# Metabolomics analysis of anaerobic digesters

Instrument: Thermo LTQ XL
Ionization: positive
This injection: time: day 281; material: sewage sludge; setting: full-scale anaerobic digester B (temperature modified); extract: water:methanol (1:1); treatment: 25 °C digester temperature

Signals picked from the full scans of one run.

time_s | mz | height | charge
927 | 286.107 | 1.3e4 | -
927 | 286.120 | 1.2e4 | -
927 | 567.328 | 2.1e4 | -
927 | 298.994 | 2.0e4 | -
927 | 60.057 | 1.5e4 | -
927 | 282.013 | 1.0e4 | -
927 | 200.011 | 1.0e4 | -
927 | 258.971 | 1.0e4 | -
927 | 139.989 | 9.7e3 | -
927 | 221.021 | 8.2e3 | -
928 | 287.116 | 7.2e4 | -
929 | 207.159 | 1.1e4 | -
930 | 455.347 | 1.8e4 | -
930 | 330.897 | 1.0e4 | -
930 | 158.001 | 8.5e3 | -
931 | 294.929 | 3.4e4 | -
931 | 200.028 | 3.2e4 | -
931 | 240.015 | 2.0e4 | -
931 | 256.950 | 1.4e4 | -
931 | 239.105 | 1.2e4 | -
932 | 287.116 | 7.7e4 | -
932 | 77.071 | 3.1e4 | -
932 | 98.975 | 3.0e4 | -
932 | 326.065 | 1.6e4 | -
932 | 197.960 | 1.1e4 | -
932 | 464.305 | 9.6e3 | -
932 | 572.941 | 9.4e3 | -
932 | 98.964 | 8.6e3 | -
933 | 325.073 | 2.5e4 | -
933 | 164.095 | 1.0e4 | -
934 | 118.086 | 3.2e4 | -
934 | 158.985 | 2.1e4 | -
934 | 163.968 | 2.1e4 | -
934 | 259.060 | 1.3e4 | -
934 | 167.110 | 9.3e3 | -
935 | 112.895 | 1.5e4 | -
935 | 200.032 | 1.3e4 | -
935 | 202.056 | 1.3e4 | -
935 | 200.009 | 1.0e4 | -
935 | 98.000 | 9.2e3 | -
935 | 261.131 | 1.3e4 | -
936 | 158.984 | 2.6e4 | -
936 | 104.107 | 1.9e4 | -
936 | 200.036 | 9.9e3 | -
937 | 101.071 | 6.4e4 | -
937 | 232.929 | 9.0e3 | -
938 | 200.041 | 1.4e4 | -
938 | 411.321 | 1.0e4 | -
939 | 146.093 | 1.9e4 | -
939 | 257.968 | 1.3e4 | -
939 | 114.091 | 1.2e4 | -
939 | 288.117 | 1.2e4 | -
939 | 166.113 | 1.1e4 | -
939 | 98.974 | 1.0e4 | -
939 | 464.305 | 8.7e3 | -
940 | 117.113 | 1.4e4 | -
940 | 79.991 | 1.2e4 | -
941 | 286.118 | 2.7e4 | -
941 | 143.994 | 1.1e4 | -
941 | 218.943 | 8.2e3 | -
941 | 167.963 | 7.9e3 | -
942 | 458.349 | 1.3e4 | -
942 | 480.279 | 1.3e4 | -
943 | 192.052 | 1.0e4 | -
943 | 194.645 | 8.0e3 | -
944 | 104.107 | 1.9e4 | -
944 | 200.031 | 1.3e4 | -
946 | 118.086 | 2.5e4 | -
947 | 274.274 | 1.3e4 | -
947 | 611.354 | 9.4e3 | -
948 | 242.284 | 5.5e4 | -
948 | 256.939 | 1.4e4 | -
948 | 480.281 | 1.0e4 | -
948 | 309.098 | 9.4e3 | -
948 | 60.057 | 8.8e3 | -
949 | 159.999 | 1.7e4 | -
950 | 131.162 | 1.1e4 | -
950 | 459.350 | 1.0e4 | -
950 | 158.153 | 8.4e3 | -
950 | 355.945 | 8.0e3 | -
951 | 200.018 | 3.3e4 | -
951 | 98.975 | 2.6e4 | -
951 | 436.254 | 1.2e4 | -
951 | 464.305 | 9.0e3 | -
951 | 307.488 | 1.3e4 | -
952 | 158.981 | 1.0e4 | -
952 | 436.944 | 9.4e3 | -
953 | 114.091 | 1.2e4 | -
954 | 287.116 | 7.1e4 | -
954 | 435.250 | 2.6e4 | -
954 | 356.472 | 1.1e4 | -
954 | 180.994 | 8.2e3 | -
955 | 200.019 | 2.6e4 | -
955 | 146.093 | 1.2e4 | -
955 | 163.132 | 1.0e4 | -
955 | 185.021 | 8.0e3 | -
956 | 158.996 | 4.0e5 | -
956 | 120.966 | 1.1e5 | -
956 | 98.975 | 3.5e4 | -
956 | 193.143 | 1.4e4 | -
956 | 524.305 | 1.1e4 | -
956 | 82.026 | 9.0e3 | -
957 | 158.012 | 2.3e5 | -
957 | 256.947 | 1.5e4 | -
957 | 256.950 | 1.2e4 | -
957 | 164.140 | 1.2e4 | -
957 | 155.154 | 1.0e4 | -
958 | 130.158 | 1.2e5 | -
958 | 572.942 | 1.1e4 | -
958 | 164.122 | 9.7e3 | -
959 | 277.477 | 1.1e4 | -
959 | 480.280 | 1.0e4 | -
960 | 98.975 | 3.2e4 | -
960 | 414.953 | 3.2e4 | -
960 | 81.520 | 1.3e4 | -
960 | 268.103 | 1.3e4 | -
960 | 124.086 | 1.2e4 | -
961 | 200.027 | 3.5e4 | -
961 | 414.321 | 1.7e4 | -
961 | 191.022 | 1.2e4 | -
961 | 372.347 | 8.0e3 | -
962 | 287.116 | 8.7e4 | -
962 | 200.018 | 3.1e4 | -
962 | 256.951 | 1.3e4 | -
962 | 143.994 | 9.0e3 | -
963 | 158.986 | 1.4e4 | -
963 | 83.060 | 1.3e4 | -
963 | 464.307 | 8.3e3 | -
964 | 459.350 | 8.8e3 | -
965 | 138.938 | 2.1e4 | -
966 | 165.109 | 1.8e5 | -
966 | 112.895 | 2.1e4 | -
966 | 181.979 | 1.1e4 | -
966 | 100.112 | 8.8e3 | -
966 | 273.167 | 8.1e3 | -
967 | 164.118 | 1.9e4 | -
967 | 199.180 | 1.0e4 | -
967 | 358.367 | 9.2e3 | -
967 | 157.997 | 9.0e3 | -
967 | 117.113 | 1.4e4 | -
968 | 114.091 | 1.4e4 | -
969 | 197.960 | 8.1e3 | -
970 | 164.106 | 6.2e4 | -
970 | 104.107 | 1.7e4 | -
970 | 194.646 | 8.8e3 | -
971 | 164.106 | 6.0e4 | -
971 | 118.086 | 2.3e4 | -
971 | 77.071 | 1.9e4 | -
971 | 146.093 | 1.6e4 | -
972 | 104.992 | 3.5e4 | -
972 | 141.005 | 1.7e4 | -
972 | 79.990 | 1.6e4 | -
972 | 306.263 | 1.1e4 | -
973 | 98.975 | 2.0e4 | -
973 | 242.087 | 1.3e4 | -
973 | 391.284 | 1.2e4 | -
973 | 480.280 | 1.1e4 | -
973 | 146.099 | 1.1e4 | -
973 | 109.076 | 8.2e3 | -
974 | 330.897 | 8.7e3 | -
975 | 301.984 | 1.4e4 | -
975 | 288.117 | 8.7e3 | -
976 | 307.488 | 1.4e4 | -
976 | 65.019 | 1.4e4 | -
976 | 191.022 | 1.1e4 | -
977 | 166.113 | 1.2e4 | -
977 | 146.094 | 1.2e4 | -
978 | 151.096 | 1.6e4 | -
978 | 158.986 | 1.6e4 | -
978 | 218.943 | 1.4e4 | -
978 | 155.154 | 1.3e4 | -
978 | 261.130 | 1.1e4 | -
978 | 163.132 | 9.0e3 | -
978 | 269.099 | 7.9e3 | -
979 | 59.059 | 2.9e4 | -
979 | 105.042 | 2.5e4 | -
979 | 159.015 | 1.2e4 | -
979 | 326.068 | 1.2e4 | -
980 | 305.157 | 9.3e3 | -
980 | 180.994 | 8.9e3 | -
981 | 139.991 | 1.2e4 | -
981 | 199.180 | 8.9e3 | -
983 | 420.279 | 1.1e4 | -
983 | 267.171 | 8.6e3 | -
984 | 120.966 | 8.1e4 | -
984 | 98.975 | 2.9e4 | -
984 | 286.108 | 1.5e4 | -
984 | 259.060 | 1.1e4 | -
984 | 150.094 | 1.1e4 | -
984 | 207.159 | 1.0e4 | -
984 | 356.472 | 1.0e4 | -
984 | 496.955 | 9.5e3 | -
984 | 225.002 | 8.3e3 | -
984 | 88.075 | 1.1e5 | -
984 | 146.094 | 2.1e4 | -
984 | 165.050 | 1.0e4 | -
984 | 309.098 | 9.7e3 | -
984 | 306.263 | 9.6e3 | -
984 | 167.110 | 8.9e3 | -
985 | 114.091 | 1.8e4 | -
985 | 458.349 | 1.4e4 | -
985 | 168.122 | 9.9e3 | -
985 | 59.047 | 8.7e3 | -
986 | 77.071 | 2.1e4 | -
986 | 114.091 | 1.5e4 | -
987 | 268.102 | 1.1e4 | -
987 | 218.943 | 8.9e3 | -
988 | 87.091 | 9.4e4 | -
988 | 200.014 | 1.2e4 | -
990 | 200.019 | 3.3e4 | -
990 | 105.042 | 2.1e4 | -
990 | 164.100 | 1.2e4 | -
990 | 524.305 | 9.3e3 | -
990 | 372.347 | 8.3e3 | -
991 | 326.068 | 1.2e4 | -
992 | 158.996 | 2.5e5 | -
992 | 167.963 | 1.6e4 | -
992 | 200.031 | 1.1e4 | -
993 | 164.104 | 2.7e4 | -
993 | 164.079 | 8.4e3 | -
994 | 326.065 | 1.6e4 | -
994 | 256.952 | 1.3e4 | -
994 | 164.093 | 7.9e3 | -
995 | 118.086 | 2.7e4 | -
995 | 274.273 | 1.1e4 | -
995 | 277.478 | 1.1e4 | -
995 | 177.006 | 1.0e4 | -
995 | 195.122 | 9.6e3 | -
996 | 146.094 | 2.3e4 | -
996 | 164.120 | 1.2e4 | -
996 | 183.061 | 1.1e4 | -
996 | 180.987 | 8.7e3 | -
997 | 158.996 | 3.1e5 | -
997 | 164.105 | 4.9e4 | -
997 | 435.251 | 3.0e4 | -
997 | 98.975 | 2.7e4 | -
997 | 325.073 | 1.8e4 | -
997 | 358.367 | 1.3e4 | -
997 | 117.113 | 1.2e4 | -
997 | 146.099 | 1.2e4 | -
997 | 64.016 | 1.1e4 | -
998 | 112.895 | 2.3e4 | -
998 | 117.113 | 1.9e4 | -
998 | 172.152 | 9.3e3 | -
999 | 165.965 | 2.6e4 | -
999 | 298.994 | 1.3e4 | -
1000 | 243.287 | 1.3e4 | -
1000 | 321.957 | 1.0e4 | -
1000 | 72.879 | 8.1e3 | -
1000 | 96.921 | 1.6e4 | -
1001 | 164.079 | 1.3e4 | -
1002 | 436.944 | 1.3e4 | -
1003 | 165.109 | 1.9e5 | -
1003 | 287.116 | 8.4e4 | -
1003 | 139.989 | 9.6e3 | -
1003 | 242.087 | 9.3e3 | -
1004 | 204.994 | 3.9e4 | -
1004 | 155.154 | 1.1e4 | -
1004 | 197.955 | 9.1e3 | -
1004 | 391.224 | 8.9e3 | -
1005 | 508.330 | 8.9e3 | -
1005 | 199.180 | 8.8e3 | -
1005 | 268.102 | 8.4e3 | -
1006 | 158.996 | 2.2e5 | 1
1006 | 208.990 | 1.9e4 | -
1007 | 112.895 | 2.0e4 | -
1008 | 109.076 | 9.0e3 | -
1008 | 268.097 | 2.5e4 | -
1008 | 286.120 | 2.0e4 | -
1008 | 117.113 | 1.3e4 | -
1008 | 69.044 | 8.5e3 | -
1008 | 268.103 | 8.2e3 | -
1009 | 153.089 | 1.1e4 | -
1009 | 309.098 | 1.1e4 | -
1009 | 256.946 | 9.2e3 | -
1010 | 200.019 | 1.9e4 | -
1010 | 288.117 | 1.3e4 | -
1010 | 163.132 | 9.0e3 | -
1011 | 105.042 | 2.5e4 | -
1011 | 191.022 | 1.2e4 | -
1011 | 139.987 | 8.9e3 | -
1011 | 164.120 | 8.3e3 | -
1012 | 158.987 | 1.3e4 | -
1012 | 277.477 | 1.3e4 | -
1013 | 242.087 | 8.9e3 | -
1014 | 200.026 | 2.5e4 | -
1014 | 204.141 | 1.5e4 | -
1014 | 326.066 | 1.4e4 | -
1014 | 165.050 | 9.2e3 | -
1015 | 166.113 | 1.2e4 | -
1016 | 131.162 | 1.5e4 | -
1016 | 200.042 | 1.4e4 | -
1016 | 358.367 | 1.3e4 | -
1016 | 524.304 | 9.0e3 | -
1016 | 391.224 | 8.5e3 | -
1016 | 114.892 | 8.2e3 | -
1018 | 104.107 | 1.8e4 | -
1018 | 420.280 | 1.1e4 | -
1019 | 118.086 | 3.5e4 | -
1019 | 200.027 | 2.0e4 | -
1019 | 146.093 | 1.6e4 | -
1019 | 223.005 | 1.2e4 | -
1019 | 474.974 | 1.1e4 | -
1020 | 164.103 | 2.2e4 | -
1020 | 307.488 | 1.3e4 | -
1020 | 317.989 | 1.1e4 | -
1021 | 159.999 | 1.1e4 | -
1022 | 200.018 | 2.5e4 | -
1022 | 59.059 | 2.5e4 | -
1022 | 105.042 | 1.1e4 | -
1023 | 200.019 | 2.9e4 | -
1023 | 98.975 | 2.0e4 | -
1023 | 213.934 | 1.6e4 | -
1023 | 464.306 | 8.9e3 | -
1023 | 158.154 | 8.4e3 | -
1024 | 256.950 | 1.1e4 | -
1024 | 267.171 | 9.1e3 | -
1024 | 191.022 | 8.7e3 | -
1024 | 268.099 | 1.3e4 | -
1025 | 104.992 | 3.6e4 | -
1025 | 279.158 | 2.4e4 | -
1025 | 206.991 | 2.1e4 | -
1025 | 325.072 | 1.7e4 | -
1025 | 288.117 | 1.5e4 | -
1025 | 124.086 | 1.3e4 | -
1025 | 305.156 | 1.1e4 | -
1025 | 262.981 | 1.1e4 | -
1025 | 82.026 | 9.4e3 | -
1025 | 411.321 | 8.5e3 | -
1026 | 104.107 | 1.4e4 | -
1026 | 153.089 | 1.1e4 | -
1026 | 286.105 | 1.0e4 | -
1026 | 180.994 | 9.0e3 | -
1027 | 181.978 | 1.2e4 | -
1027 | 309.098 | 9.3e3 | -
1028 | 158.996 | 2.3e5 | -
1028 | 146.099 | 9.0e3 | -
1029 | 164.118 | 1.1e4 | -
1030 | 268.103 | 1.1e4 | -
1030 | 168.122 | 9.7e3 | -
1031 | 201.026 | 9.5e4 | -
1032 | 158.996 | 2.8e5 | -
1032 | 144.981 | 4.1e4 | -
1032 | 98.975 | 2.0e4 | -
1033 | 164.112 | 8.3e4 | -
1033 | 302.305 | 9.7e3 | -
1033 | 158.987 | 1.4e4 | -
1033 | 286.106 | 1.0e4 | -
1034 | 262.981 | 1.3e4 | -
1034 | 65.019 | 1.1e4 | -
1034 | 131.162 | 1.0e4 | -
1034 | 474.974 | 9.6e3 | -
1036 | 104.107 | 1.6e4 | -
1037 | 256.951 | 1.1e4 | -
1038 | 104.992 | 1.9e4 | -
1038 | 286.108 | 1.2e4 | -
1039 | 98.975 | 1.7e4 | -
1039 | 158.986 | 1.5e4 | -
1039 | 80.993 | 1.3e4 | -
1039 | 202.019 | 1.2e4 | -
1039 | 273.167 | 8.1e3 | -
1040 | 287.116 | 9.5e4 | -
1040 | 155.154 | 1.1e4 | -
1040 | 165.050 | 9.6e3 | -
1040 | 109.076 | 9.0e3 | -
1041 | 178.125 | 2.5e4 | -
1041 | 358.012 | 1.2e4 | -
1041 | 139.992 | 1.1e4 | -
1041 | 195.122 | 8.6e3 | -
1041 | 193.142 | 8.0e3 | -
1041 | 459.351 | 8.0e3 | -
1041 | 158.996 | 1.8e5 | -
1041 | 114.091 | 2.0e4 | -
1041 | 146.093 | 1.8e4 | -
1041 | 306.263 | 9.8e3 | -
1042 | 523.302 | 3.0e4 | -
1042 | 414.953 | 1.7e4 | -
1042 | 241.528 | 9.7e3 | -
1043 | 87.091 | 2.6e4 | -
1043 | 325.072 | 1.8e4 | -
1044 | 164.106 | 5.9e4 | -
1044 | 167.963 | 1.6e4 | -
1044 | 480.280 | 1.2e4 | -
1044 | 167.110 | 8.4e3 | -
1045 | 183.061 | 8.0e3 | -
1046 | 112.896 | 1.9e4 | -
1046 | 200.030 | 1.3e4 | -
1046 | 114.892 | 8.1e3 | -
1047 | 117.113 | 1.9e4 | -
1047 | 242.087 | 1.3e4 | -
1047 | 83.060 | 1.2e4 | -
1048 | 165.115 | 1.3e4 | -
1048 | 391.224 | 8.1e3 | -
1049 | 74.096 | 1.3e5 | -
1049 | 502.373 | 2.1e4 | -
1049 | 164.118 | 1.8e4 | -
1049 | 164.121 | 9.4e3 | -
1050 | 165.109 | 2.0e5 | -
1050 | 326.066 | 1.5e4 | -
1051 | 104.107 | 1.5e4 | -
